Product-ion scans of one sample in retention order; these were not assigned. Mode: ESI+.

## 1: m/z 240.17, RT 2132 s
1. add_peak(182.92, 100)
2. add_peak(108.97, 94)
3. add_peak(240.11, 69)
4. add_peak(94.83, 69)
5. add_peak(122.97, 20)
6. add_peak(80.83, 17)
7. add_peak(82.83, 15)
8. add_peak(164.99, 9)
9. add_peak(96.96, 8)
10. add_peak(84.93, 7)
11. add_peak(212.05, 7)
12. add_peak(98.90, 3)

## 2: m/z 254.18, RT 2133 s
1. add_peak(196.97, 100)
2. add_peak(160.98, 71)
3. add_peak(94.84, 53)
4. add_peak(178.98, 46)
5. add_peak(236.09, 46)
6. add_peak(150.96, 42)
7. add_peak(196.01, 38)
8. add_peak(111.93, 29)
9. add_peak(142.00, 28)
10. add_peak(254.19, 22)
11. add_peak(118.91, 16)
12. add_peak(169.05, 13)
13. add_peak(80.85, 13)
14. add_peak(120.99, 13)
15. add_peak(132.95, 12)
16. add_peak(210.12, 11)
17. add_peak(178.13, 11)
18. add_peak(156.01, 11)
19. add_peak(108.97, 11)
20. add_peak(104.98, 9)
21. add_peak(137.01, 5)
22. add_peak(92.90, 5)
23. add_peak(135.00, 5)
24. add_peak(90.93, 4)
25. add_peak(176.11, 4)
26. add_peak(97.94, 4)
27. add_peak(225.99, 4)
28. add_peak(106.96, 4)

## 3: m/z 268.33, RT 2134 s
1. add_peak(250.09, 100)
2. add_peak(268.20, 76)
3. add_peak(94.86, 75)
4. add_peak(210.96, 63)
5. add_peak(108.97, 60)
6. add_peak(122.96, 40)
7. add_peak(80.85, 35)
8. add_peak(136.93, 29)
9. add_peak(110.91, 20)
10. add_peak(96.94, 20)
11. add_peak(192.99, 12)
12. add_peak(240.07, 10)
13. add_peak(82.88, 8)
14. add_peak(210.22, 8)
15. add_peak(78.87, 7)
16. add_peak(84.94, 6)
17. add_peak(151.08, 5)
18. add_peak(146.96, 4)
19. add_peak(165.09, 3)
20. add_peak(142.08, 3)
21. add_peak(111.82, 3)
22. add_peak(251.12, 3)
23. add_peak(112.73, 3)
24. add_peak(192.35, 2)
25. add_peak(206.48, 2)
26. add_peak(222.10, 2)
27. add_peak(99.10, 2)
28. add_peak(92.91, 2)

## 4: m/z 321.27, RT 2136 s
1. add_peak(303.15, 100)
2. add_peak(263.14, 53)
3. add_peak(306.29, 51)
4. add_peak(233.07, 44)
5. add_peak(138.91, 31)
6. add_peak(120.93, 27)
7. add_peak(262.42, 24)
8. add_peak(276.14, 23)
9. add_peak(221.19, 20)
10. add_peak(260.16, 20)
11. add_peak(321.31, 18)
12. add_peak(252.79, 18)
13. add_peak(121.91, 15)
14. add_peak(259.07, 15)
15. add_peak(304.11, 14)
16. add_peak(275.23, 13)
17. add_peak(261.23, 11)
18. add_peak(99.19, 9)
19. add_peak(264.14, 9)
20. add_peak(277.02, 8)
21. add_peak(223.02, 8)
22. add_peak(265.19, 7)
23. add_peak(191.05, 6)
24. add_peak(207.11, 6)
25. add_peak(293.26, 6)
26. add_peak(281.20, 5)
27. add_peak(249.05, 4)
28. add_peak(204.41, 4)

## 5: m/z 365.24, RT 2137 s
1. add_peak(304.26, 100)
2. add_peak(347.26, 17)
3. add_peak(307.27, 16)
4. add_peak(304.99, 6)
5. add_peak(202.98, 5)
6. add_peak(306.13, 4)
7. add_peak(184.89, 3)
8. add_peak(277.23, 3)
9. add_peak(319.12, 2)
10. add_peak(303.03, 2)

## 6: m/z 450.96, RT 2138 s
1. add_peak(393.22, 100)
2. add_peak(433.28, 45)
3. add_peak(432.28, 34)
4. add_peak(451.31, 28)
5. add_peak(392.41, 25)
6. add_peak(391.17, 21)
7. add_peak(349.27, 21)
8. add_peak(363.26, 20)
9. add_peak(389.18, 17)
10. add_peak(407.26, 14)
11. add_peak(405.38, 12)
12. add_peak(307.01, 12)
13. add_peak(293.02, 10)
14. add_peak(321.24, 10)
15. add_peak(390.23, 9)
16. add_peak(441.24, 8)
17. add_peak(221.06, 8)
18. add_peak(362.24, 8)
19. add_peak(406.28, 8)
20. add_peak(331.18, 7)
21. add_peak(251.13, 7)
22. add_peak(319.26, 7)
23. add_peak(345.24, 6)
24. add_peak(361.33, 6)
25. add_peak(414.33, 6)
26. add_peak(257.19, 6)
27. add_peak(199.10, 6)
28. add_peak(379.24, 6)

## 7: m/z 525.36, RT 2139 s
1. add_peak(525.31, 100)
2. add_peak(507.37, 14)
3. add_peak(467.28, 11)
4. add_peak(437.33, 10)
5. add_peak(465.26, 9)
6. add_peak(423.31, 6)
7. add_peak(479.20, 6)
8. add_peak(353.13, 5)
9. add_peak(393.19, 5)
10. add_peak(451.23, 4)
11. add_peak(367.33, 4)
12. add_peak(309.11, 4)
13. add_peak(481.21, 4)
14. add_peak(464.44, 4)
15. add_peak(337.26, 3)
16. add_peak(325.14, 3)
17. add_peak(222.99, 3)
18. add_peak(463.29, 3)
19. add_peak(381.25, 3)
20. add_peak(365.19, 3)
21. add_peak(411.18, 3)
22. add_peak(339.08, 3)
23. add_peak(295.08, 2)
24. add_peak(321.21, 2)
25. add_peak(335.14, 2)
26. add_peak(466.54, 2)
27. add_peak(407.20, 2)
28. add_peak(405.26, 2)

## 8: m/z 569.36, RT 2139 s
1. add_peak(569.36, 100)
2. add_peak(551.19, 16)
3. add_peak(511.32, 10)
4. add_peak(481.29, 10)
5. add_peak(509.24, 8)
6. add_peak(523.20, 6)
7. add_peak(437.21, 6)
8. add_peak(467.27, 6)
9. add_peak(495.19, 5)
10. add_peak(439.21, 5)
11. add_peak(325.29, 5)
12. add_peak(381.24, 4)
13. add_peak(366.99, 4)
14. add_peak(525.46, 4)
15. add_peak(507.37, 4)
16. add_peak(267.05, 4)
17. add_peak(397.25, 4)
18. add_peak(209.03, 4)
19. add_peak(393.31, 3)
20. add_peak(323.20, 3)
21. add_peak(309.17, 3)
22. add_peak(339.12, 3)
23. add_peak(411.20, 3)
24. add_peak(469.28, 3)
25. add_peak(409.27, 3)
26. add_peak(421.26, 3)
27. add_peak(508.34, 3)
28. add_peak(483.35, 2)

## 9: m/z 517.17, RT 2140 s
1. add_peak(385.08, 100)
2. add_peak(499.32, 99)
3. add_peak(395.14, 84)
4. add_peak(443.17, 72)
5. add_peak(429.24, 71)
6. add_peak(517.35, 68)
7. add_peak(459.45, 54)
8. add_peak(311.17, 43)
9. add_peak(325.37, 37)
10. add_peak(211.11, 37)
11. add_peak(498.41, 36)
12. add_peak(329.13, 35)
13. add_peak(271.10, 32)
14. add_peak(327.06, 28)
15. add_peak(357.24, 28)
16. add_peak(369.00, 28)
17. add_peak(239.02, 27)
18. add_peak(399.09, 26)
19. add_peak(457.28, 26)
20. add_peak(313.14, 26)
21. add_peak(456.48, 26)
22. add_peak(255.03, 25)
23. add_peak(282.94, 24)
24. add_peak(297.07, 24)
25. add_peak(413.22, 23)
26. add_peak(195.08, 23)
27. add_peak(471.13, 22)
28. add_peak(371.30, 22)

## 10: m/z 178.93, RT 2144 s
1. add_peak(137.78, 100)
2. add_peak(137.09, 24)
3. add_peak(161.00, 11)
4. add_peak(151.05, 4)
5. add_peak(120.77, 2)

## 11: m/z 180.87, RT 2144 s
1. add_peak(139.85, 100)
2. add_peak(138.61, 39)
3. add_peak(162.94, 38)
4. add_peak(122.91, 22)
5. add_peak(134.93, 16)
6. add_peak(120.92, 12)
7. add_peak(153.06, 10)
8. add_peak(160.23, 9)
9. add_peak(136.98, 9)
10. add_peak(161.91, 8)
11. add_peak(171.66, 5)
12. add_peak(92.82, 4)
13. add_peak(124.99, 3)
14. add_peak(170.96, 3)
15. add_peak(106.88, 3)
16. add_peak(118.93, 3)
17. add_peak(148.30, 2)
18. add_peak(110.97, 2)
19. add_peak(180.96, 2)
20. add_peak(124.00, 2)

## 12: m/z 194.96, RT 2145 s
1. add_peak(153.90, 100)
2. add_peak(176.94, 26)
3. add_peak(153.03, 11)
4. add_peak(132.97, 8)
5. add_peak(136.96, 8)
6. add_peak(88.82, 8)
7. add_peak(148.97, 6)
8. add_peak(150.95, 6)
9. add_peak(134.94, 5)
10. add_peak(159.01, 4)
11. add_peak(166.95, 3)
12. add_peak(173.89, 3)
13. add_peak(139.01, 2)
14. add_peak(120.93, 2)

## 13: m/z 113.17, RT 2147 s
1. add_peak(92.05, 100)
2. add_peak(92.89, 25)
3. add_peak(94.85, 17)
4. add_peak(84.88, 15)
5. add_peak(101.03, 9)
6. add_peak(112.97, 3)
7. add_peak(82.90, 3)
8. add_peak(70.86, 2)

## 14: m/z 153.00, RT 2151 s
1. add_peak(111.77, 100)
2. add_peak(110.88, 43)
3. add_peak(134.87, 33)
4. add_peak(124.87, 20)
5. add_peak(94.89, 17)
6. add_peak(92.98, 17)
7. add_peak(131.82, 14)
8. add_peak(109.00, 10)
9. add_peak(106.85, 10)
10. add_peak(96.90, 7)
11. add_peak(152.99, 5)
12. add_peak(82.85, 3)
13. add_peak(80.81, 2)
14. add_peak(122.93, 2)

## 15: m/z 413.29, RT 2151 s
1. add_peak(395.19, 100)
2. add_peak(355.17, 25)
3. add_peak(372.02, 23)
4. add_peak(367.04, 22)
5. add_peak(325.04, 20)
6. add_peak(353.16, 16)
7. add_peak(357.11, 11)
8. add_peak(339.26, 11)
9. add_peak(291.17, 10)
10. add_peak(255.08, 10)
11. add_peak(283.11, 10)
12. add_peak(267.05, 10)
13. add_peak(297.07, 10)
14. add_peak(281.04, 8)
15. add_peak(404.53, 8)
16. add_peak(250.92, 8)
17. add_peak(223.14, 8)
18. add_peak(227.03, 7)
19. add_peak(383.19, 7)
20. add_peak(377.00, 6)
21. add_peak(269.14, 6)
22. add_peak(349.32, 6)
23. add_peak(351.26, 6)
24. add_peak(180.88, 6)
25. add_peak(311.35, 6)
26. add_peak(225.00, 5)
27. add_peak(369.21, 5)
28. add_peak(393.28, 5)

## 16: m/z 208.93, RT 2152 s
1. add_peak(167.90, 100)
2. add_peak(190.91, 37)
3. add_peak(167.15, 19)
4. add_peak(163.04, 10)
5. add_peak(180.99, 10)
6. add_peak(188.68, 8)
7. add_peak(149.00, 6)
8. add_peak(150.91, 6)
9. add_peak(121.01, 6)
10. add_peak(134.95, 5)
11. add_peak(188.02, 4)
12. add_peak(153.00, 3)
13. add_peak(164.91, 3)
14. add_peak(172.96, 3)
15. add_peak(180.35, 2)
16. add_peak(112.85, 2)
17. add_peak(185.68, 2)

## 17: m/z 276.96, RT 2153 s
1. add_peak(235.04, 100)
2. add_peak(259.15, 28)
3. add_peak(235.96, 14)
4. add_peak(233.06, 12)
5. add_peak(217.01, 8)
6. add_peak(188.95, 6)
7. add_peak(258.37, 6)
8. add_peak(219.05, 6)
9. add_peak(231.00, 6)
10. add_peak(234.18, 6)
11. add_peak(277.10, 5)
12. add_peak(267.80, 5)
13. add_peak(256.42, 4)
14. add_peak(232.18, 4)
15. add_peak(175.07, 4)
16. add_peak(246.22, 4)
17. add_peak(222.95, 3)
18. add_peak(215.18, 3)
19. add_peak(207.03, 3)
20. add_peak(203.03, 3)
21. add_peak(218.13, 3)
22. add_peak(161.14, 3)
23. add_peak(241.15, 3)
24. add_peak(249.09, 3)
25. add_peak(150.98, 2)
26. add_peak(122.85, 2)
27. add_peak(254.72, 2)
28. add_peak(244.96, 2)

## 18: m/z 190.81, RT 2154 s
1. add_peak(149.85, 100)
2. add_peak(149.16, 25)
3. add_peak(173.03, 12)
4. add_peak(163.06, 8)
5. add_peak(169.69, 7)
6. add_peak(134.87, 4)
7. add_peak(144.99, 3)
8. add_peak(146.99, 3)
9. add_peak(130.93, 3)
10. add_peak(120.97, 2)

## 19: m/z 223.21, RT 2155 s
1. add_peak(181.91, 100)
2. add_peak(204.94, 82)
3. add_peak(177.00, 32)
4. add_peak(164.95, 28)
5. add_peak(195.02, 21)
6. add_peak(206.89, 17)
7. add_peak(186.86, 16)
8. add_peak(180.85, 15)
9. add_peak(152.93, 15)
10. add_peak(178.85, 14)
11. add_peak(202.39, 14)
12. add_peak(163.01, 12)
13. add_peak(167.04, 11)
14. add_peak(122.88, 11)
15. add_peak(149.03, 9)
16. add_peak(201.77, 9)
17. add_peak(205.59, 7)
18. add_peak(158.98, 6)
19. add_peak(213.60, 6)
20. add_peak(150.94, 5)
21. add_peak(94.93, 5)
22. add_peak(125.01, 5)
23. add_peak(108.81, 4)
24. add_peak(208.16, 4)
25. add_peak(161.00, 4)
26. add_peak(134.97, 4)
27. add_peak(200.10, 4)
28. add_peak(195.95, 4)

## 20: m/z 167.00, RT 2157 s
1. add_peak(125.74, 100)
2. add_peak(148.90, 23)
3. add_peak(120.92, 17)
4. add_peak(124.80, 11)
5. add_peak(139.03, 11)
6. add_peak(122.95, 9)
7. add_peak(106.94, 8)
8. add_peak(108.96, 4)
9. add_peak(110.90, 4)
10. add_peak(145.87, 4)
11. add_peak(146.57, 3)

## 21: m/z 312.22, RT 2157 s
1. add_peak(270.81, 100)
2. add_peak(294.15, 38)
3. add_peak(271.84, 18)
4. add_peak(291.27, 18)
5. add_peak(253.51, 15)
6. add_peak(267.86, 13)
7. add_peak(252.05, 8)
8. add_peak(266.01, 8)
9. add_peak(293.35, 8)
10. add_peak(95.03, 6)
11. add_peak(242.90, 5)
12. add_peak(241.84, 5)
13. add_peak(261.54, 5)
14. add_peak(254.22, 4)
15. add_peak(267.13, 4)
16. add_peak(202.20, 4)
17. add_peak(296.80, 4)
18. add_peak(224.75, 3)
19. add_peak(233.06, 3)
20. add_peak(269.29, 3)
21. add_peak(284.06, 3)
22. add_peak(300.57, 3)
23. add_peak(239.75, 3)
24. add_peak(288.74, 3)
25. add_peak(237.34, 3)
26. add_peak(250.04, 2)
27. add_peak(227.08, 2)
28. add_peak(238.21, 2)

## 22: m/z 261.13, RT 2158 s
1. add_peak(200.11, 100)
2. add_peak(242.95, 80)
3. add_peak(220.03, 45)
4. add_peak(240.65, 31)
5. add_peak(261.03, 27)
6. add_peak(214.98, 25)
7. add_peak(219.32, 22)
8. add_peak(203.03, 21)
9. add_peak(225.21, 20)
10. add_peak(205.04, 13)
11. add_peak(251.59, 12)
12. add_peak(217.00, 12)
13. add_peak(221.00, 11)
14. add_peak(246.30, 10)
15. add_peak(246.91, 10)
16. add_peak(122.88, 8)
17. add_peak(201.12, 8)
18. add_peak(191.07, 7)
19. add_peak(233.05, 7)
20. add_peak(188.92, 7)
21. add_peak(144.97, 7)
22. add_peak(187.00, 6)
23. add_peak(179.16, 6)
24. add_peak(184.83, 5)
25. add_peak(243.98, 5)
26. add_peak(141.02, 5)
27. add_peak(142.91, 4)
28. add_peak(163.06, 4)

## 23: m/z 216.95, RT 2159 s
1. add_peak(175.83, 100)
2. add_peak(198.99, 70)
3. add_peak(196.27, 56)
4. add_peak(174.94, 44)
5. add_peak(188.98, 38)
6. add_peak(158.92, 28)
7. add_peak(173.02, 24)
8. add_peak(160.90, 14)
9. add_peak(171.04, 12)
10. add_peak(217.05, 12)
11. add_peak(157.01, 9)
12. add_peak(133.05, 8)
13. add_peak(129.09, 8)
14. add_peak(154.87, 6)
15. add_peak(147.04, 6)
16. add_peak(186.97, 5)
17. add_peak(207.95, 5)
18. add_peak(109.05, 5)
19. add_peak(176.74, 4)
20. add_peak(155.97, 4)
21. add_peak(173.85, 3)
22. add_peak(149.09, 3)
23. add_peak(120.76, 3)
24. add_peak(128.05, 3)
25. add_peak(144.98, 2)
26. add_peak(95.03, 2)
27. add_peak(90.92, 2)

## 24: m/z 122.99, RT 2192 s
1. add_peak(122.88, 100)
2. add_peak(80.85, 70)
3. add_peak(94.90, 55)
4. add_peak(56.86, 8)
5. add_peak(105.01, 7)
6. add_peak(78.89, 7)
7. add_peak(95.90, 3)
8. add_peak(82.14, 2)
9. add_peak(66.80, 2)
10. add_peak(113.86, 2)
11. add_peak(56.17, 2)

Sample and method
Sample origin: Hypericum perforatum
MS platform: LTQ
Preparation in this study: Botanical extracts fractionated by chromatography, selected by DPPH antioxidant assay; LC-MS/MS on an LTQ instrument.
Method: LTQ LC-MS/MS
Material: aerial parts
Data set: Incorporating LC-MS/MS Analysis and the Dereplication of Natural Product Samples into an Upper-Division Undergraduate Laboratory Course
Tags: Botanicals, Antioxidants
MassIVE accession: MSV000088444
